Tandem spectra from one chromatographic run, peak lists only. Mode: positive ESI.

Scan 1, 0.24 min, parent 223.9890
219.985 = 32%, 218.984 = 100%, 206.102 = 8%, 200.973 = 15%, 191.989 = 8%, 190.989 = 26%, 183.050 = 12%, 174.045 = 8%, 172.952 = 10%, 97.028 = 15%

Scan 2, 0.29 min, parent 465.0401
382.083 = 17%, 381.079 = 100%, 298.992 = 5%, 208.961 = 7%, 200.983 = 5%, 166.951 = 6%, 148.940 = 6%, 140.068 = 5%, 136.940 = 13%, 122.924 = 32%

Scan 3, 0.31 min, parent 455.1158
455.116 = 24%, 114.066 = 100%, 112.896 = 12%

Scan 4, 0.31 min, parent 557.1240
395.067 = 22%, 365.105 = 21%, 305.071 = 22%, 275.025 = 62%, 263.061 = 36%, 246.052 = 21%, 245.050 = 100%, 187.045 = 26%, 185.029 = 21%, 169.035 = 32%

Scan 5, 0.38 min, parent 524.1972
183.085 = 9%, 182.081 = 100%, 166.058 = 6%, 165.055 = 71%, 147.044 = 8%, 137.079 = 5%, 136.076 = 53%, 123.044 = 10%, 119.049 = 5%, 85.028 = 4%

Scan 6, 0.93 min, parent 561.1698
206.100 = 3%, 205.097 = 26%, 189.074 = 12%, 188.070 = 100%, 159.092 = 3%, 146.060 = 20%

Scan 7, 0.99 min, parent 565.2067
206.100 = 3%, 205.097 = 29%, 189.074 = 11%, 188.070 = 100%, 146.060 = 20%

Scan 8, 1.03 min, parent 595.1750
206.101 = 3%, 205.097 = 26%, 189.074 = 12%, 188.071 = 100%, 146.060 = 19%

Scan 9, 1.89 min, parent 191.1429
191.141 = 68%, 173.132 = 29%, 173.071 = 32%, 147.117 = 59%, 145.101 = 26%, 131.086 = 38%, 119.086 = 100%, 107.086 = 22%, 105.070 = 53%, 69.034 = 18%

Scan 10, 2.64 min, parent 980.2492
478.126 = 10%, 332.078 = 15%, 331.132 = 22%, 331.074 = 100%, 255.065 = 13%, 246.058 = 17%, 230.063 = 14%, 229.031 = 15%, 228.048 = 21%, 70.065 = 12%

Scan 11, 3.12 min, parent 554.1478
182.053 = 11%, 181.049 = 100%, 105.034 = 14%, 86.096 = 5%, 70.065 = 4%

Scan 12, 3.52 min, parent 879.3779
439.186 = 19%, 411.191 = 6%, 323.091 = 29%, 291.064 = 6%, 248.128 = 5%, 178.058 = 8%, 177.055 = 100%, 145.028 = 23%, 109.028 = 6%, 70.065 = 10%

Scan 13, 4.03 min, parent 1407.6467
331.102 = 6%, 271.081 = 5%, 211.060 = 4%, 169.050 = 33%, 141.018 = 5%, 139.039 = 6%, 127.039 = 25%, 109.028 = 100%, 97.028 = 8%, 70.065 = 7%

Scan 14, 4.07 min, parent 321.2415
321.240 = 82%, 303.231 = 100%, 137.096 = 100%, 135.080 = 66%, 125.060 = 60%, 109.101 = 89%, 107.086 = 91%, 95.086 = 90%, 81.070 = 80%, 69.070 = 81%

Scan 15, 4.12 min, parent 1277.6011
331.102 = 4%, 211.060 = 4%, 170.053 = 5%, 169.050 = 29%, 141.018 = 7%, 139.039 = 6%, 127.039 = 24%, 110.032 = 12%, 109.028 = 100%, 97.028 = 8%

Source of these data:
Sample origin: Mus musculus
Instrument: Q Exactive
Study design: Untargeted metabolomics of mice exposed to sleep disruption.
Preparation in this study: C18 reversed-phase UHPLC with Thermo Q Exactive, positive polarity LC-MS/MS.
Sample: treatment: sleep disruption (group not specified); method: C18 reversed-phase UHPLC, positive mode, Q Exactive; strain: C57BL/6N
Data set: ONR MouseStudy
Keywords: Sleep disruption
